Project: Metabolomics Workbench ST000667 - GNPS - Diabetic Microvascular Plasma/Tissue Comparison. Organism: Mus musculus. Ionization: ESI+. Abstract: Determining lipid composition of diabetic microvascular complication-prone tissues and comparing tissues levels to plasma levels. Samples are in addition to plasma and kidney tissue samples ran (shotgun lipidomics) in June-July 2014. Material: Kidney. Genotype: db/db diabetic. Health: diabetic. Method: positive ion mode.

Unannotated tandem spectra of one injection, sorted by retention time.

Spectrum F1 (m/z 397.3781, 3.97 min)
MZ: 59.0630; rel_int: 100
MZ: 95.0902; rel_int: 16
MZ: 109.0997; rel_int: 10
MZ: 149.0234; rel_int: 42
MZ: 150.0309; rel_int: 32
MZ: 151.1502; rel_int: 6
MZ: 192.9311; rel_int: 5
MZ: 195.0353; rel_int: 9
MZ: 216.9520; rel_int: 44
MZ: 232.9796; rel_int: 30
MZ: 250.9910; rel_int: 10
MZ: 256.9652; rel_int: 76
MZ: 274.9701; rel_int: 63
MZ: 277.0218; rel_int: 49
MZ: 337.3043; rel_int: 45
MZ: 338.9536; rel_int: 18
MZ: 380.2203; rel_int: 19
MZ: 397.3761; rel_int: 36

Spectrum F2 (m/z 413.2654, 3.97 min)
MZ: 69.0725; rel_int: 5
MZ: 115.0759; rel_int: 5
MZ: 146.8738; rel_int: 7
MZ: 148.8874; rel_int: 13
MZ: 232.9860; rel_int: 58
MZ: 250.9934; rel_int: 77
MZ: 268.9949; rel_int: 9
MZ: 293.0014; rel_int: 100
MZ: 301.1389; rel_int: 10
MZ: 301.1529; rel_int: 7
MZ: 311.0078; rel_int: 27
MZ: 311.0194; rel_int: 19
MZ: 353.0159; rel_int: 21
MZ: 353.0601; rel_int: 8
MZ: 395.3893; rel_int: 30
MZ: 396.3801; rel_int: 24
MZ: 396.3959; rel_int: 7
MZ: 413.2708; rel_int: 99

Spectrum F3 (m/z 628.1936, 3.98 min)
MZ: 207.0327; rel_int: 5
MZ: 223.0630; rel_int: 25
MZ: 266.9991; rel_int: 16
MZ: 281.0508; rel_int: 17
MZ: 285.0101; rel_int: 6
MZ: 297.0813; rel_int: 7
MZ: 299.0616; rel_int: 4
MZ: 341.0172; rel_int: 16
MZ: 355.0696; rel_int: 94
MZ: 359.0285; rel_int: 5
MZ: 371.1011; rel_int: 100
MZ: 429.0881; rel_int: 15
MZ: 445.1180; rel_int: 30
MZ: 593.1580; rel_int: 6
MZ: 611.1667; rel_int: 5
MZ: 628.1912; rel_int: 53

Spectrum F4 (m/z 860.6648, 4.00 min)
MZ: 133.0854; rel_int: 1
MZ: 177.1026; rel_int: 1
MZ: 184.0741; rel_int: 3
MZ: 253.2937; rel_int: 1
MZ: 265.1623; rel_int: 2
MZ: 309.1863; rel_int: 1
MZ: 341.3091; rel_int: 1
MZ: 658.4766; rel_int: 1
MZ: 658.4923; rel_int: 2
MZ: 659.4892; rel_int: 1
MZ: 677.4681; rel_int: 9
MZ: 782.5654; rel_int: 3
MZ: 783.4934; rel_int: 1
MZ: 783.5158; rel_int: 10
MZ: 801.4672; rel_int: 14
MZ: 824.5569; rel_int: 2
MZ: 824.5873; rel_int: 1
MZ: 842.5770; rel_int: 1
MZ: 842.6042; rel_int: 2
MZ: 843.3136; rel_int: 1
MZ: 843.6337; rel_int: 3
MZ: 843.6579; rel_int: 3
MZ: 843.6838; rel_int: 1
MZ: 857.9247; rel_int: 2
MZ: 860.6619; rel_int: 100

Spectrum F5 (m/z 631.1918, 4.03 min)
MZ: 73.0499; rel_int: 4
MZ: 207.0306; rel_int: 8
MZ: 209.0294; rel_int: 4
MZ: 223.0611; rel_int: 8
MZ: 225.0616; rel_int: 13
MZ: 243.0700; rel_int: 4
MZ: 266.9937; rel_int: 5
MZ: 267.9998; rel_int: 8
MZ: 268.9956; rel_int: 6
MZ: 281.0546; rel_int: 8
MZ: 282.0511; rel_int: 4
MZ: 283.0467; rel_int: 6
MZ: 286.0037; rel_int: 5
MZ: 287.0068; rel_int: 4
MZ: 298.0782; rel_int: 5
MZ: 299.0849; rel_int: 8
MZ: 342.0251; rel_int: 8
MZ: 343.0125; rel_int: 13
MZ: 344.0149; rel_int: 7
MZ: 355.0710; rel_int: 18
MZ: 356.0726; rel_int: 34
MZ: 357.0671; rel_int: 51
MZ: 358.0679; rel_int: 46
MZ: 371.0953; rel_int: 17
MZ: 372.1021; rel_int: 50
MZ: 373.1018; rel_int: 44
MZ: 374.0968; rel_int: 58
MZ: 429.0972; rel_int: 7
MZ: 431.0948; rel_int: 4
MZ: 432.0868; rel_int: 16
MZ: 446.1138; rel_int: 7
MZ: 447.1165; rel_int: 7
MZ: 448.1211; rel_int: 22
MZ: 596.1520; rel_int: 7
MZ: 614.1795; rel_int: 9
MZ: 631.1876; rel_int: 100

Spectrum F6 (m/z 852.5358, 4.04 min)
MZ: 184.0733; rel_int: 10
MZ: 195.0323; rel_int: 1
MZ: 551.0997; rel_int: 1
MZ: 693.4846; rel_int: 1
MZ: 711.4748; rel_int: 1
MZ: 794.5146; rel_int: 3
MZ: 834.5100; rel_int: 5
MZ: 834.5399; rel_int: 1
MZ: 834.5750; rel_int: 3
MZ: 838.5606; rel_int: 1
MZ: 849.8043; rel_int: 1
MZ: 852.5348; rel_int: 100

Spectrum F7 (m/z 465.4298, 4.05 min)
MZ: 59.0611; rel_int: 12
MZ: 81.0735; rel_int: 8
MZ: 95.0880; rel_int: 4
MZ: 116.9585; rel_int: 5
MZ: 125.1302; rel_int: 8
MZ: 184.0793; rel_int: 12
MZ: 447.3791; rel_int: 5
MZ: 447.4162; rel_int: 100
MZ: 448.1107; rel_int: 5

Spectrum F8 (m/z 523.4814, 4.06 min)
MZ: 59.0618; rel_int: 12
MZ: 59.0719; rel_int: 3
MZ: 523.4839; rel_int: 100

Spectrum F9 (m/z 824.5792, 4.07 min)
MZ: 184.0718; rel_int: 12
MZ: 186.1300; rel_int: 1
MZ: 621.4913; rel_int: 1
MZ: 639.4946; rel_int: 2
MZ: 683.4931; rel_int: 1
MZ: 683.5315; rel_int: 1
MZ: 788.5554; rel_int: 1
MZ: 806.5244; rel_int: 2
MZ: 806.5618; rel_int: 11
MZ: 824.5707; rel_int: 100

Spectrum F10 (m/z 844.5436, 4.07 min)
MZ: 184.0728; rel_int: 10
MZ: 341.3035; rel_int: 2
MZ: 341.3278; rel_int: 2
MZ: 345.2391; rel_int: 6
MZ: 385.2693; rel_int: 10
MZ: 641.5170; rel_int: 8
MZ: 641.5433; rel_int: 6
MZ: 661.4670; rel_int: 1
MZ: 703.4654; rel_int: 5
MZ: 726.4322; rel_int: 4
MZ: 726.4654; rel_int: 2
MZ: 785.4613; rel_int: 3
MZ: 801.4783; rel_int: 3
MZ: 826.5250; rel_int: 5
MZ: 826.5696; rel_int: 8
MZ: 844.5435; rel_int: 100

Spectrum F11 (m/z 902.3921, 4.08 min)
MZ: 649.2106; rel_int: 4
MZ: 689.2408; rel_int: 5
MZ: 767.2876; rel_int: 13
MZ: 807.3196; rel_int: 10
MZ: 885.3629; rel_int: 100
MZ: 902.3892; rel_int: 10

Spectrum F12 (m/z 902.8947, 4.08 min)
MZ: 689.2421; rel_int: 5
MZ: 767.2888; rel_int: 12
MZ: 807.3198; rel_int: 9
MZ: 885.3655; rel_int: 100
MZ: 886.3704; rel_int: 35
